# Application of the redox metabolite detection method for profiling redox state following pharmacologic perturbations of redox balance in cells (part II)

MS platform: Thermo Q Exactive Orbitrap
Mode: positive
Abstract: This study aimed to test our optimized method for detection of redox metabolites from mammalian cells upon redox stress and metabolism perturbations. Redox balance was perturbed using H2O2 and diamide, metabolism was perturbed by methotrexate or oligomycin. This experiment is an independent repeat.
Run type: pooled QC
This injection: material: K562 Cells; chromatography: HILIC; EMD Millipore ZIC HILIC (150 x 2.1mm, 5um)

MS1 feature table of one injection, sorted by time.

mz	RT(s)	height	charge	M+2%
703.573	415	8.2e4	-	-
706.536	415	8.0e4	-	-
747.607	415	8.0e4	-	-
216.098	415	7.2e4	-	-
170.084	415	7.1e4	-	-
193.134	415	7.1e4	-	-
399.346	415	6.9e4	-	-
538.163	415	6.9e4	-	-
344.228	415	6.8e4	-	-
814.629	415	6.6e4	-	-
400.244	415	6.6e4	-	-
243.965	415	6.6e4	-	-
89.107	415	6.5e4	-	-
230.175	415	6.4e4	-	-
123.097	415	6.2e4	-	-
376.202	415	6.1e4	-	-
500.296	415	5.9e4	-	-
128.107	415	5.7e4	-	-
153.091	415	5.6e4	-	-
242.158	415	5.6e4	-	-
244.094	417	8.1e5	-	-
162.050	417	2.8e5	-	-
217.082	417	1.9e5	-	-
266.076	417	1.7e5	-	-
175.023	417	1.5e5	-	-
734.568	417	1.4e5	-	-
172.096	417	1.2e5	-	-
155.082	417	1.1e5	-	-
278.123	417	1.1e5	-	-
309.129	417	1.1e5	-	-
236.072	417	8.7e4	-	-
212.085	417	8.4e4	-	-
117.091	417	8.1e4	-	-
228.123	417	7.8e4	-	-
438.379	417	7.6e4	-	-
142.086	417	7.5e4	-	-
178.065	417	7.2e4	-	-
219.195	417	7.0e4	-	-
230.027	417	6.8e4	-	-
314.146	417	6.8e4	-	-
